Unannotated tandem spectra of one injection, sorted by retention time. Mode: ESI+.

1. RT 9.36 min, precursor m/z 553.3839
over 50%: 553.3833; 550.6289
10 to 50%: 551.6313
up to 10%: 550.5287; 298.3471; 203.0519

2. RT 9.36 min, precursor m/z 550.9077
over 50%: 298.3469; 203.0545; 146.9085; 135.0030
10 to 50%: 205.0692

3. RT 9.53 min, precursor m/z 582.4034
over 50%: 582.4047
up to 10%: 236.9448; 203.0506; 184.8873; 173.1526; 132.9871; 117.0893

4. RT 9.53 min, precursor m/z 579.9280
over 50%: 205.0673; 203.0516; 117.0902; 115.1157

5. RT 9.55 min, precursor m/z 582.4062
over 50%: 582.4039
up to 10%: 236.9435; 205.0655; 203.0507; 173.1547; 146.9100

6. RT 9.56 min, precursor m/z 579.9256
over 50%: 173.1528
10 to 50%: 135.0031; 115.1110

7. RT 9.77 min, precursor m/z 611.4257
over 50%: 611.4246
up to 10%: 327.3339; 310.3140; 283.2590; 282.2762; 205.0709; 203.0486; 174.1576; 173.1538

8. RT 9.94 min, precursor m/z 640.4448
over 50%: 640.4459
up to 10%: 311.2983; 283.2630; 205.0679; 203.0521; 173.1526; 115.1097

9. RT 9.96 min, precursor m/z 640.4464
over 50%: 640.4464
up to 10%: 283.2590; 205.0695; 173.1533; 117.0917; 115.1126

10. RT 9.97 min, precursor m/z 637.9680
over 50%: 203.0498; 173.1522; 115.1105
10 to 50%: 283.2636; 205.0670

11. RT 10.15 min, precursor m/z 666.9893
over 50%: 622.0193; 173.1542
10 to 50%: 623.0333; 558.0082; 231.1945; 205.0645; 175.1310; 115.1122

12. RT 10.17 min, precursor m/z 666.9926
over 50%: 622.0315; 173.1526
10 to 50%: 115.1134

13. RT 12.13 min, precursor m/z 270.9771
over 50%: 135.0027
10 to 50%: 230.1400; 148.0872; 132.9863
up to 10%: 191.0229; 158.1894; 150.1065; 150.0750; 149.0895; 149.0712

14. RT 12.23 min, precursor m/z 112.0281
over 50%: 102.9567; 98.0069; 97.0092; 93.0210; 90.9477; 72.9363; 59.9328; 57.9373; 56.9674
10 to 50%: 82.9814

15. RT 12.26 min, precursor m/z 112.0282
over 50%: 98.9750; 97.0099; 93.0196; 90.9483; 72.9383; 56.9678
10 to 50%: 106.0158; 101.9490; 99.9487; 59.9328

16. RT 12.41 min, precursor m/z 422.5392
over 50%: 167.0224; 149.0123; 131.0003
10 to 50%: 393.9695; 267.8893; 265.9134; 252.9086; 247.9029; 112.9918; 98.9732

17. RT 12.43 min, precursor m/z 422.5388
over 50%: 149.0120; 131.0010
10 to 50%: 247.9097; 167.0209; 164.9836; 112.9911
up to 10%: 413.9765; 266.9263; 191.8801; 169.0194

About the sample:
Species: Malus domestica
MS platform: maXis
Preparation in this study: Methanol-water or ethanol-water extraction with internal standards (sulfa drugs); C18 reversed-phase UHPLC, Bruker maXis Impact QTOF, positive electrospray, LC-MS/MS.
Study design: Metabolic profiling of apple cider and apple skin from four apple varieties (Fuji, Ribston Pippin, Newtown Pippin, Granny ). Samples were extracted with alcohol-water mixtures and analysed by LC-MS/MS. Solvent blanks and standard mixes serve as controls.
Material: apple cider
Extract: ethanol-water (9:1)
Strain: Ribston Pippin
Method: maXis Impact HD, C18, positive
Accession: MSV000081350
